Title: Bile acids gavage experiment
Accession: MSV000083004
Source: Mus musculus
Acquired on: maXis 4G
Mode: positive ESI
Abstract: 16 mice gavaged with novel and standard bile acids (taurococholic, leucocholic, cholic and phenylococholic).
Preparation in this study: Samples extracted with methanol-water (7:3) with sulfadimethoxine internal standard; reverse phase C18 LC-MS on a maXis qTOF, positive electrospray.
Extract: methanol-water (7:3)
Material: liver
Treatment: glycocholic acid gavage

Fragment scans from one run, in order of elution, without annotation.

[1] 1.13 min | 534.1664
136.0629 100
137.0697 21
153.0422 10
162.0747 6
176.0588 5
179.0498 6
208.0587 5
208.0851 8
232.0746 13
250.0918 53
251.0905 7
304.9583 8

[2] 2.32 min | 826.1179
152.0575 5
188.0712 55
189.0761 11
205.0973 42
206.1003 4
227.0854 4
272.0565 4
349.1352 6
468.9661 4
500.0346 4
538.5982 4
622.0269 100
623.0228 30
632.0956 5
644.0247 6

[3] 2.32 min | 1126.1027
146.0618 19
160.0741 8
188.0716 71
189.0704 10
203.0509 5
205.0959 100
205.1522 4
206.1014 16
367.1412 5
921.9939 12
922.0337 12

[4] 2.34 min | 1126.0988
144.0871 3
146.0574 7
188.0307 3
188.0710 79
189.0746 15
190.0700 4
204.0610 4
205.0641 7
205.0957 100
206.1040 13
389.1419 5
922.0180 16
923.0452 6
962.9479 4

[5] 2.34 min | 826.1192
146.0558 2
188.0702 49
189.0763 4
205.0951 29
206.0963 4
208.1294 3
227.0793 3
249.0685 2
349.1490 3
622.0281 100
623.0364 12
635.8610 3
644.0072 3
661.7241 3

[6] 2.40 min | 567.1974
84.0449 6
136.0553 7
136.0731 6
180.0882 28
183.0714 7
188.0729 10
194.1042 16
215.1130 5
222.0853 6
231.0449 7
249.0588 6
313.1061 8
313.1391 100
314.1434 32
315.1319 5
324.1129 5
331.1511 16
404.2033 10

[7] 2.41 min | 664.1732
136.0646 8
166.0847 9
177.0306 23
184.0943 9
204.0417 8
205.0964 10
231.0405 7
233.0329 6
261.1271 10
293.0973 29
325.0993 13
334.1404 6
335.0928 7
357.0818 8
359.1245 6
437.1505 80
438.1446 14
439.1479 10
492.1690 6
535.1257 24
536.1270 6
548.1772 15
550.1857 7
566.1917 100
567.1915 36
568.1853 16
622.0258 17
664.1683 25

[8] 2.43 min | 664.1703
159.0568 3
175.0527 3
177.0325 20
184.0972 10
231.0428 9
254.0596 5
259.1107 10
261.1249 8
288.0622 5
293.0957 35
294.1010 4
306.0740 4
325.0974 6
335.0778 3
357.0879 4
419.1382 3
437.1497 100
438.1520 22
439.1454 9
491.1611 6
503.1599 4
535.1299 11
548.1860 7
566.1927 86
567.1955 26
568.1920 9
589.1423 4
664.1708 17

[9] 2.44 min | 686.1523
84.0470 4
88.0246 4
136.0594 17
157.0336 4
159.0566 7
188.0782 5
199.1054 4
205.0241 5
227.0326 3
243.1157 6
261.1246 100
262.1326 8
315.0751 6
318.1163 4
348.0687 13
437.1445 7
459.1275 6
476.1320 4
498.7834 4
529.1192 4
557.1002 4
566.1964 5
588.1747 16
589.1704 6
622.0196 11
623.0217 4
639.8130 3
686.1499 13

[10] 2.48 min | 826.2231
188.0688 48
205.0977 22
226.0697 15
238.0668 23
256.0759 22
259.1063 18
274.0899 29
357.0950 25
437.1483 40
503.1602 100
504.1620 24
535.1252 81
536.1281 20
537.1341 18
566.1942 11
601.1373 10
622.0289 50
623.0342 10
630.2259 11
631.2183 10
664.1707 19
742.1727 22
772.2018 32
773.1938 23
774.1943 10
808.2115 28
809.2205 18
810.2113 11

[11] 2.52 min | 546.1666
84.0469 12
125.1065 5
129.1019 6
136.0382 5
136.0641 13
184.0591 9
185.0901 6
188.0637 7
189.0567 6
192.0498 7
199.1073 6
207.1070 6
210.0927 5
216.1230 6
234.0541 15
235.0773 8
235.1226 6
251.1573 7
252.0733 100
253.0606 20
259.0885 6
260.0848 6
263.0815 5
282.0722 5
422.2020 6
432.0749 6
446.1964 6
474.2712 5

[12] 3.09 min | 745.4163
129.1039 11
136.0620 5
136.0811 5
140.0358 5
143.0867 6
147.0487 5
157.0647 6
175.1209 6
217.1183 6
231.1066 6
248.1184 6
253.1649 4
283.1161 5
310.1859 5
319.1625 5
359.1193 5
382.2101 5
406.2156 5
445.2186 5
481.2911 5
501.2758 5
548.8353 6
617.3757 7
664.0333 5
690.3379 6
701.2823 5
742.3665 5
745.4140 100

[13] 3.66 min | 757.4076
104.0526 3
155.0859 3
159.0941 4
171.1082 3
185.0924 16
185.1636 4
213.1584 14
215.1397 8
226.1513 4
227.1049 3
229.1068 3
243.1322 8
244.0930 8
245.0823 3
256.1636 39
262.1044 7
270.1851 4
284.1581 100
285.1607 12
342.1997 7
355.2314 3
375.1838 9
383.2278 87
384.2284 15
474.2487 5
496.3059 20
497.3076 7
626.3541 6

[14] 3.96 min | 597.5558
103.0543 4
110.0775 4
120.0795 16
129.1008 14
130.0664 7
171.1117 9
176.1077 8
177.1042 13
181.1009 5
199.1091 7
221.1289 100
222.1325 11
223.1311 8
226.1181 10
226.1573 8
244.1284 5
249.1207 21
250.1181 9
268.1638 4
331.1641 14
332.1575 10
377.1700 5
378.1261 6
389.2596 5
420.7435 4
430.2217 4
459.2609 5
547.5983 4

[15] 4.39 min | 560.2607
126.0218 6
129.1044 7
161.1349 6
172.0140 6
173.1230 6
225.0481 5
270.0999 5
277.0269 6
486.9229 5
558.2423 6
560.2585 100

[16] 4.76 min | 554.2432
120.0754 5
138.1333 3
148.0035 37
149.1313 3
208.0699 3
337.2527 6
359.2349 8
377.2467 3
395.2532 13
413.2596 25
414.2724 6
462.2708 4
484.2455 27
485.2479 7
486.2603 6
500.2283 3
502.2599 13
503.2619 4
504.2650 3
510.7724 3
518.2150 8
520.2637 13
521.2728 5
536.2354 19
537.2324 5
538.2773 11
539.2729 3
554.2471 100

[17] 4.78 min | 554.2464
148.0038 69
213.1622 8
249.1471 7
258.1244 7
337.2247 6
337.2497 13
359.2333 7
388.7766 6
395.2519 19
413.2592 28
414.2786 11
453.4542 6
460.1848 5
462.2660 16
484.2009 6
484.2584 26
485.2426 16
502.2113 6
502.2603 17
503.2585 9
519.2278 6
520.2588 21
522.2586 5
534.2881 5
536.2292 16
538.2377 11
538.2828 23
554.2482 100

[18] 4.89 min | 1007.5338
86.0975 4
102.0554 7
104.0516 4
111.1132 4
143.0885 5
159.0931 6
165.0879 4
168.0290 5
175.1156 5
217.1143 5
226.1202 5
251.1175 4
253.1000 6
261.1151 6
363.1925 14
365.1029 5
462.2651 32
480.2799 7
492.2363 100
493.2349 17
494.2442 6
508.2417 5
509.2425 5
514.2154 18
538.2783 15
560.2698 8
714.6307 5
896.6292 4

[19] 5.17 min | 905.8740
86.0978 24
104.0548 12
119.0520 14
120.0799 62
121.0851 17
136.0746 100
137.0847 10
159.0926 45
173.0517 11
187.1066 16
201.1216 15
207.1127 13
223.1059 12
235.1050 11
243.1027 10
244.0890 10
272.1214 16
301.1133 22
462.2663 13
486.1974 18
655.7202 10
655.8805 14
656.0434 15
656.1991 12
699.3433 10
784.1812 10
787.0462 16
787.2506 10

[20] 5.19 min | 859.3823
84.0832 12
86.0983 49
102.0569 13
120.0821 46
121.0887 17
130.0623 18
136.0755 100
137.0788 12
147.0750 19
155.0868 9
159.0901 69
201.1220 15
216.0949 13
219.1481 14
229.1184 16
245.0802 9
245.1263 10
251.1013 20
268.0925 9
288.1335 17
302.1180 11
312.1536 13
316.1240 11
385.2144 12
462.2624 12
480.2043 10
486.1994 12
600.2393 9

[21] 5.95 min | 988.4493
91.0528 8
120.0791 22
134.0592 8
136.0757 13
152.0690 24
159.0875 14
186.0807 9
220.0412 9
259.0994 10
361.2362 8
361.2699 18
362.2766 15
502.2941 16
562.2922 17
580.3017 100
581.3101 46
582.3066 8
592.3008 7
610.3051 32
611.3162 15
612.3051 16
628.3207 31
629.3259 18
646.3580 8
790.3716 15
809.4018 9
952.3954 15
988.4505 12

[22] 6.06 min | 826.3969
106.0466 7
120.0834 8
122.0560 11
131.0875 7
134.0600 8
152.0726 23
188.0922 22
220.0368 11
227.1717 7
250.0480 11
251.0521 6
269.2250 6
294.0701 6
350.1408 8
361.2720 68
362.2727 11
437.1848 14
502.2813 11
562.2880 19
564.2818 7
564.3107 11
580.3002 100
581.3054 22
582.3062 10
610.3162 25
628.3348 18
629.3264 7
790.3707 11

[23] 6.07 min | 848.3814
106.0676 14
119.0870 14
120.0788 11
129.0990 14
140.0715 12
152.0692 21
188.0912 21
220.0351 24
350.1448 11
351.1513 6
368.1482 7
385.2692 63
386.2736 31
390.1316 18
408.1449 16
415.2094 9
437.1912 72
438.2011 8
470.1107 6
508.2755 8
526.2904 10
586.2870 15
604.3055 100
605.3073 25
606.3092 8
634.3121 19
652.3245 15
848.3792 10

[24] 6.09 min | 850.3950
120.0797 11
134.0654 9
140.0736 15
143.0846 7
152.0694 18
188.0945 10
220.0404 16
245.1251 9
294.0683 19
350.1465 18
385.2784 100
386.2811 24
437.1895 45
438.2008 13
481.2306 8
516.2915 10
526.2953 9
540.3007 10
586.2841 14
604.3039 87
605.3143 22
606.3080 7
616.2976 9
634.3184 16
635.3221 10
652.3234 11
653.3274 14
807.9966 12

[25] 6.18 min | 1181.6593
104.1085 12
184.0770 5
245.1796 4
385.2679 7
407.1850 4
457.2284 5
458.2339 4
493.3070 3
494.3222 100
495.3166 23
496.3254 7
502.2009 4
516.1983 3
516.3038 57
517.3120 20
518.3214 27
519.3265 13
540.2650 3
540.3029 11
542.3177 13
543.3326 5
564.3134 3
565.3234 4

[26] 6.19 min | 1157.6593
104.1085 8
105.1126 2
126.0543 2
184.0752 2
205.0775 1
490.2843 2
494.2278 1
494.3229 100
495.2529 1
495.3279 32
496.3285 6
516.3054 14
517.0171 1
517.3099 4
518.3222 9
519.2656 1
519.3218 2
540.3063 2
542.3148 2
564.2233 2

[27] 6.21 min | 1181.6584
104.0863 1
104.1108 2
134.0649 1
153.0801 1
184.0782 5
494.3219 100
495.3239 23
496.3185 5
497.3307 2
516.3037 34
517.3095 11
518.3216 8
519.3287 3
542.3171 2
566.3322 1
628.3217 1
640.3329 1
657.3285 1
1179.6315 2

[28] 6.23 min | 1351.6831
206.0997 4
516.2988 7
566.3273 3
580.3049 9
604.3153 3
605.3039 3
628.3182 15
629.3444 3
646.2199 3
646.3393 10
647.3344 4
652.3202 6
653.3158 4
662.3134 3
664.3459 85
665.3492 40
666.3508 7
670.3300 14
686.3255 43
687.3320 17
688.3448 100
689.3484 44
690.3446 9
691.3495 3
710.3301 9
711.3427 3
1349.6893 3
1351.6725 3

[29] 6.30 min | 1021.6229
104.1088 1
146.9817 1
184.0727 72
185.0771 6
494.3177 1
502.3299 2
504.2993 3
520.1883 1
520.3375 100
521.2833 3
521.3408 27
522.3446 5
524.2752 2
542.3197 9
543.3212 4

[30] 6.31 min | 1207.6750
104.1055 1
184.0727 23
483.2272 1
502.3255 3
520.2729 2
520.3384 100
521.3428 25
522.3421 5
523.6259 1
542.3175 26
543.3204 6
544.2455 1
544.3353 20
545.2970 1
545.3416 5
566.3162 3
568.3260 1
604.2929 1
710.3416 2
982.2537 1

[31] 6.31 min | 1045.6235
184.0731 92
185.0772 4
186.0734 3
385.2809 1
483.2476 3
484.2474 1
502.3301 3
503.3317 2
520.3389 100
521.3417 38
522.3430 17
523.3482 2
542.3190 39
543.2632 1
543.3244 10
544.3364 34
545.3411 10
546.3408 3
548.2712 2
566.3257 3
568.3355 2
1040.6779 1
1041.6821 4
1042.6847 2

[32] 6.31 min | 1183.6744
104.1020 2
184.0725 35
494.3229 3
519.2176 2
520.2708 2
520.3376 100
521.3428 28
522.2781 2
522.3369 5
542.3133 16
543.3190 4
544.3358 7
545.3459 6
566.1983 2
566.3157 5
568.3540 2
590.3268 2
604.2917 3
656.3177 2
658.3336 6
659.3464 3
659.3892 2
686.3250 2
1062.6561 2

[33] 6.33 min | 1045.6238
120.0850 1
184.0728 100
185.0767 6
186.0813 2
376.1594 1
483.2508 2
502.2946 1
502.3290 3
520.3373 99
521.3397 28
522.3419 12
523.3487 1
524.2830 2
526.3387 2
542.3196 20
543.3249 5
544.3362 59
545.3385 17
546.3401 2
547.3481 2
566.3192 7
567.3279 2
568.3401 12
569.3378 5
590.3172 3
591.3184 1
1041.6711 3
1042.6884 2

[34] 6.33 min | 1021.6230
101.0674 2
105.1170 2
159.0943 2
168.0645 2
183.1477 2
184.0730 92
185.0740 7
202.1276 2
337.2361 2
482.3231 2
483.2415 3
494.3166 4
502.3227 3
503.3265 2
520.3360 100
521.1579 2
521.2046 2
521.3394 28
522.3320 2
542.3200 14
543.2986 2
543.3309 4
544.3398 48
545.3408 13
546.3505 3
566.3183 4
590.3211 7
591.3095 4

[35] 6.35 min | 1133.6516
86.0980 2
104.1123 2
146.9805 2
184.0727 78
185.0742 4
483.2439 2
507.2417 5
520.3359 19
521.3429 4
531.2449 6
532.2421 2
542.3193 4
544.3423 11
550.3347 3
558.3541 2
566.2093 2
566.3187 67
567.3212 26
568.2036 2
568.3358 100
569.3409 29
570.3426 5
582.3609 4
590.3156 77
591.3262 22
592.3206 4
634.3331 2
1133.6543 20

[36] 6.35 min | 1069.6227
104.1078 2
184.0726 89
185.0750 6
186.0766 2
258.1021 1
502.2951 2
507.2439 1
520.3405 4
521.3433 4
522.3483 2
526.2927 3
531.2464 1
542.3191 10
543.3241 5
544.3369 100
545.3381 30
546.3447 4
548.2747 2
550.3306 1
551.3208 1
566.3185 22
567.3228 7
568.3365 93
569.3408 29
570.3473 5
590.3162 6
591.3179 2
1065.6696 1

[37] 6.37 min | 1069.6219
104.1070 12
184.0727 100
185.0739 8
361.2669 3
385.2724 3
483.2449 6
502.2947 4
520.3392 29
521.3406 24
522.3435 6
526.2905 8
542.3199 54
543.3234 16
544.3380 97
545.3404 31
546.3438 7
547.3499 2
548.2656 5
566.3215 12
567.3232 6
568.3379 92
569.3421 29
570.2571 2
570.3432 8
590.3194 7
591.3245 3
1064.6738 2
1065.6708 4

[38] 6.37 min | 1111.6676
104.1084 53
105.1178 4
184.0724 91
185.0750 10
361.2620 4
483.2428 12
507.2560 4
520.3374 24
521.3337 12
531.2384 14
532.2551 5
535.3545 4
542.3195 100
543.3162 24
544.3363 95
545.3391 16
546.3492 6
566.3207 28
567.3238 9
568.3389 80
569.3434 26
570.3417 8
582.3444 8
590.3188 98
591.3237 35
592.3226 11
1109.6606 27
1111.6700 41

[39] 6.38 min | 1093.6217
104.1075 6
184.0732 44
520.3367 28
521.3407 19
522.3397 4
523.3547 2
526.2905 5
527.2944 2
542.3168 10
543.3211 3
544.3381 6
545.3382 5
548.2661 3
550.3337 3
566.3204 11
567.3207 4
568.3382 100
569.3395 46
570.3436 10
571.3562 2
590.3214 14
591.3216 3
592.3192 2
616.3356 3
617.3395 2
1088.6865 4
1089.6757 6
1090.6808 4

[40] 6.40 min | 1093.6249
104.1077 7
184.0718 10
185.0741 1
520.3357 18
521.3395 15
522.3440 7
523.3428 2
542.3165 3
543.3212 1
544.3353 13
545.3388 12
546.3452 5
547.3406 1
550.3284 2
566.3161 8
567.3174 2
568.3354 100
569.3388 46
570.3419 13
571.3461 2
590.3176 7
591.3238 3
1088.6686 6
1089.6777 12
1090.6775 6
1091.6873 2

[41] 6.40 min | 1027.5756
104.1065 11
136.0619 4
184.0713 29
198.0470 5
287.2264 4
354.2864 5
361.2703 26
362.2701 8
385.2701 28
484.2867 7
485.2880 6
502.2871 60
503.2943 18
504.3186 5
508.2830 11
509.2770 11
520.3360 48
521.3361 67
522.3455 53
523.3464 15
524.2723 12
526.2896 100
526.3641 3
527.2891 29
528.2997 5
542.3101 4
544.3410 3
568.3251 6

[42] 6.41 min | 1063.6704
104.1077 11
184.0720 9
502.3250 2
520.3359 100
521.3394 27
522.3427 5
526.3251 3
534.3525 2
542.3174 9
543.3216 3
544.3356 89
545.3399 28
546.3422 5
558.3546 2
566.3172 2
568.3387 2
623.4394 3
624.4398 1
647.4332 3
1061.6519 2
1063.6697 55

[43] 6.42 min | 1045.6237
104.1073 14
184.0719 14
502.3176 2
503.3276 2
520.3358 100
521.3386 47
522.3434 16
523.3452 3
526.3249 2
542.3181 5
543.3204 2
544.3358 87
545.3408 30
546.3434 5
547.3453 1
568.3390 6
569.3521 2
1040.6687 1
1041.6759 5
1042.6725 3

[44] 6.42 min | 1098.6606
104.1076 4
109.1082 2
184.0724 6
520.3326 24
521.3372 8
526.2925 3
542.2781 3
542.3213 21
543.3225 6
544.3368 41
545.3483 15
550.3199 3
566.3192 29
567.3153 15
568.3342 100
569.3354 77
570.3415 40
571.3498 4
590.3165 16
591.3185 8
1039.6635 4
1061.6549 4
1063.6799 8
1064.6523 5
1085.6520 13
1086.6550 7
1087.6780 11
1088.6903 12

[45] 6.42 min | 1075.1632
185.0790 7
520.3347 40
521.3433 16
526.3007 8
542.3176 35
543.3005 4
544.3354 82
545.3380 100
546.3436 29
566.3181 18
567.3085 9
568.3363 70
569.3383 66
570.3439 42
571.3491 5
590.3194 10
591.3109 5
1039.6683 7
1061.6638 7
1062.6399 6
1063.6641 10
1064.6636 7

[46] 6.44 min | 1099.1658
104.1087 12
385.2722 6
520.3342 32
521.3364 30
526.2867 10
542.3187 41
543.3168 6
544.3350 64
545.3411 24
546.3607 5
566.3187 68
567.3155 19
568.3404 100
569.3416 80
570.3302 14
571.3389 6
590.3196 25
591.3289 14
1063.6741 22
1064.6824 11
1065.6825 6
1085.6329 12
1085.6790 23
1086.6506 10
1087.6595 16
1088.6678 16
1089.6864 7
1090.6682 6

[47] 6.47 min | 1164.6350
104.1067 16
106.0555 5
184.0728 20
207.2073 4
361.2672 17
362.2800 5
518.3240 15
520.3450 23
521.3547 10
532.2305 4
542.2384 4
542.3174 48
543.2848 7
543.3314 12
544.3372 100
545.3394 30
546.2802 25
546.3396 8
547.2746 4
566.3174 14
567.3156 6
568.3391 25
569.3339 8
590.3206 13
591.3257 6
592.3303 3
593.2735 3
1083.2760 5

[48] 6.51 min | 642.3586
106.0689 4
121.1014 3
122.0592 8
134.0596 4
140.0706 12
152.0702 30
176.9950 4
188.0910 41
189.0959 5
203.0531 3
206.1018 11
220.0356 13
265.0025 14
266.0049 3
269.2251 3
283.0177 44
284.0209 4
294.0706 5
339.2856 100
340.2908 22
341.2969 4
361.2740 9
362.2736 7
463.2274 6
481.2242 4
540.3102 10
558.3162 16
559.3182 6

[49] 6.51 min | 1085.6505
104.1100 9
181.1147 3
184.0732 33
185.0856 4
496.3412 17
507.2565 6
518.3173 100
519.3224 32
520.3344 37
521.3522 11
531.2458 4
532.2469 3
542.3195 34
543.3143 8
544.3336 51
545.2872 4
545.3433 15
546.3463 11
566.3212 20
567.3275 6
568.2783 6
568.3323 31
569.3376 7
590.3149 38
591.3228 17
592.3422 5
647.4388 3
1085.6537 15

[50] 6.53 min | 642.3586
91.0552 3
122.0614 13
140.0680 4
152.0704 16
170.0806 6
188.0904 52
189.0911 7
203.0509 4
203.1776 4
206.0996 10
220.0367 13
250.0459 4
265.0082 14
276.0581 5
283.0174 52
294.0734 9
339.2879 100
340.2925 22
341.2960 4
361.2713 14
362.2703 7
463.2224 11
481.2306 8
540.3077 13
558.3126 25
559.3247 7
588.3258 4
606.3419 4

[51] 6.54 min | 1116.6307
106.0504 5
184.0725 65
185.0742 8
361.2647 5
385.2704 4
496.3391 100
497.3401 23
498.3405 6
520.3356 5
542.3066 6
544.3395 17
546.2903 13
546.3534 30
547.3566 11
552.2560 6
566.3122 5
568.2617 9
568.3359 33
569.2682 4
569.3448 14
570.2809 9
570.3541 22
571.2823 10
571.3547 9
590.3224 4
592.2715 5
664.3264 11
1113.6499 5
